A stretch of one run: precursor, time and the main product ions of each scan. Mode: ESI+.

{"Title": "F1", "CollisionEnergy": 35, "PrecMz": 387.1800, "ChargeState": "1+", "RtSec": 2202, "data": [[119.0501, 21], [127.0055, 33], [137.0689, 9], [145.0150, 12], [233.0721, 15], [245.0419, 11], [262.9847, 49], [265.2227, 28], [281.0313, 100], [369.0991, 26]]}

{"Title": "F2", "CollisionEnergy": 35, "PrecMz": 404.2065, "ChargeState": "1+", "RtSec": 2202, "data": [[386.3672, 14], [387.0495, 100]]}

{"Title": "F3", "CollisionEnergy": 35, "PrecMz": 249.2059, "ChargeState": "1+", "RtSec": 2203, "data": [[114.9801, 28], [117.0153, 10], [173.0160, 100], [175.0954, 4], [230.9732, 4]]}

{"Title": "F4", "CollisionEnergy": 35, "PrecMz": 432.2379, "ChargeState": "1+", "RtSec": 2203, "data": [[267.0820, 5], [281.0316, 9], [369.2262, 7], [387.0208, 100]]}

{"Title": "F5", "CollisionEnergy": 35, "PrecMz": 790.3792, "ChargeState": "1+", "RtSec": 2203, "data": [[387.2755, 19], [431.5189, 22], [614.0916, 17], [649.3785, 31], [650.3626, 34], [690.4421, 41], [754.3526, 24], [771.2214, 100], [772.5961, 72], [776.4542, 24]]}

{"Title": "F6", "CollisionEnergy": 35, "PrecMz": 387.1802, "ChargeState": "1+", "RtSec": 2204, "data": [[127.1473, 29], [137.1747, 9], [145.0671, 11], [203.0179, 5], [233.0144, 14], [245.1271, 11], [263.0076, 46], [265.1697, 26], [281.0225, 100], [369.1564, 23]]}

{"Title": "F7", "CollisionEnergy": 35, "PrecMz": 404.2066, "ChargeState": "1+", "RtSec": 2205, "data": [[386.9642, 100]]}

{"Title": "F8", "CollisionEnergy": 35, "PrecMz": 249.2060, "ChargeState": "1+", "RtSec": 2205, "data": [[114.9463, 30], [117.1080, 9], [172.9802, 100], [230.9850, 4]]}

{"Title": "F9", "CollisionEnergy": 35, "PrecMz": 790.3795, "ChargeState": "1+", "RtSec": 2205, "data": [[253.2867, 21], [364.3161, 26], [550.2495, 35], [587.7930, 26], [617.4937, 19], [690.2287, 100], [691.5930, 30], [729.8096, 21], [771.5031, 41], [772.4225, 38]]}

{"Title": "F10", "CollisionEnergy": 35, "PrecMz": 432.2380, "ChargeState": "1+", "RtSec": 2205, "data": [[267.0310, 5], [281.1268, 9], [369.2149, 7], [387.0564, 100]]}

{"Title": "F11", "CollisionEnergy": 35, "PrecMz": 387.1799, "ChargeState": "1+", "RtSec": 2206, "data": [[119.0648, 24], [127.0696, 31], [137.1344, 9], [145.0086, 10], [233.0644, 17], [245.0763, 13], [262.9930, 48], [265.1400, 26], [281.0252, 100], [369.1767, 18]]}

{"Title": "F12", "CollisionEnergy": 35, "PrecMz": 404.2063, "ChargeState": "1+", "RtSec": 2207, "data": [[386.9400, 100]]}

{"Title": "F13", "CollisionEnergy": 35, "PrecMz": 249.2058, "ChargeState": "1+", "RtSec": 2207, "data": [[114.9378, 40], [117.0652, 11], [173.0673, 100], [175.1125, 5], [231.0369, 5]]}

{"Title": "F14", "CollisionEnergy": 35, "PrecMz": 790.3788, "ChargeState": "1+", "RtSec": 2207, "data": [[271.2485, 18], [316.3397, 26], [449.3835, 22], [630.0358, 17], [638.3976, 24], [650.6353, 41], [689.9722, 38], [690.5746, 100], [772.2580, 48], [773.0101, 23]]}

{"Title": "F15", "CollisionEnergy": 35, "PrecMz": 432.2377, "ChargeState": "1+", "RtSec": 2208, "data": [[267.1118, 5], [281.0593, 9], [369.2005, 5], [387.0378, 100]]}

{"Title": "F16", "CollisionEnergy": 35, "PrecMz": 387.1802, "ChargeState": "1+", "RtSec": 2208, "data": [[119.0680, 20], [127.0401, 31], [137.1538, 8], [145.0350, 12], [233.0531, 14], [244.9897, 8], [263.1571, 40], [265.1530, 23], [280.9739, 100], [369.2245, 22]]}

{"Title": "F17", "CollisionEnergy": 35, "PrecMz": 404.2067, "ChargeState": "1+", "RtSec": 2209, "data": [[386.9626, 100]]}

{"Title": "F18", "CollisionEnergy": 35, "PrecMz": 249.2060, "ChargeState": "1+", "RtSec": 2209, "data": [[114.9590, 32], [116.9888, 9], [172.9675, 100], [174.9483, 5], [230.9377, 5]]}

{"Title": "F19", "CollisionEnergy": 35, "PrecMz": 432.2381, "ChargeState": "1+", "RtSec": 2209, "data": [[267.0021, 4], [281.0798, 8], [369.1473, 7], [387.0638, 100]]}

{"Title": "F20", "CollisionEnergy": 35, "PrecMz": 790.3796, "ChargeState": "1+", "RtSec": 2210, "data": [[298.9074, 21], [428.2581, 15], [650.4804, 33], [660.4453, 18], [672.1149, 13], [690.3517, 52], [705.6046, 19], [758.5001, 23], [772.4668, 100], [776.8531, 17]]}

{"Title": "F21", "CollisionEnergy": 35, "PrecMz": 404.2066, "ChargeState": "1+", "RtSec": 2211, "data": [[386.9148, 100]]}

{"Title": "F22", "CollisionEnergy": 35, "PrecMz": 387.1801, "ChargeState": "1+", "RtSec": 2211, "data": [[119.0664, 30], [127.0672, 39], [137.1235, 9], [145.0366, 13], [233.0207, 19], [245.0964, 11], [263.0141, 60], [265.0972, 31], [281.0713, 100], [369.1162, 15]]}

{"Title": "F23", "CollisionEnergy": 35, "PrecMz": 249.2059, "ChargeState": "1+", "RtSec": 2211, "data": [[101.1377, 5], [114.9028, 39], [117.1543, 9], [173.0627, 100], [230.9737, 6]]}

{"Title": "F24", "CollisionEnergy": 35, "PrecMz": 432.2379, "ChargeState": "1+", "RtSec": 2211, "data": [[267.0919, 5], [281.0446, 9], [369.1371, 8], [386.9881, 100]]}

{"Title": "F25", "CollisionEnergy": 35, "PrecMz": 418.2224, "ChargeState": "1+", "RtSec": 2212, "data": [[281.0895, 7], [369.1490, 6], [387.0328, 100]]}

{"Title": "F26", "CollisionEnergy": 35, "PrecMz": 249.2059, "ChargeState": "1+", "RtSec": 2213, "data": [[100.9979, 7], [114.9597, 38], [117.0036, 10], [173.0501, 100], [174.8541, 5], [231.0104, 5]]}

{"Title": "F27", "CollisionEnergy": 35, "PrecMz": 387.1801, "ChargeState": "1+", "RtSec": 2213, "data": [[119.0987, 34], [127.0555, 34], [137.0974, 13], [145.0842, 13], [233.0952, 21], [245.0811, 14], [263.0364, 60], [265.1737, 33], [280.9926, 100], [369.1543, 14]]}

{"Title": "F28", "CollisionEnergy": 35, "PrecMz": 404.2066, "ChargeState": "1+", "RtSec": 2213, "data": [[386.9828, 100]]}

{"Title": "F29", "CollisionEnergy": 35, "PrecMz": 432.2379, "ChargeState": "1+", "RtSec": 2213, "data": [[266.9991, 5], [281.0759, 8], [369.1476, 6], [387.0427, 100]]}

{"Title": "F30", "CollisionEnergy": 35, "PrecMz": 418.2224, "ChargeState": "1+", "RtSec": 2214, "data": [[281.0384, 7], [369.2138, 5], [387.0164, 100]]}

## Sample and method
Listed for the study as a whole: Physcomitrium patens, blank sample
Acquired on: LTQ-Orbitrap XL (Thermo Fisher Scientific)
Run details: treatment: 18O treatment; tissue: gametophore; strain: Gransden
Dataset: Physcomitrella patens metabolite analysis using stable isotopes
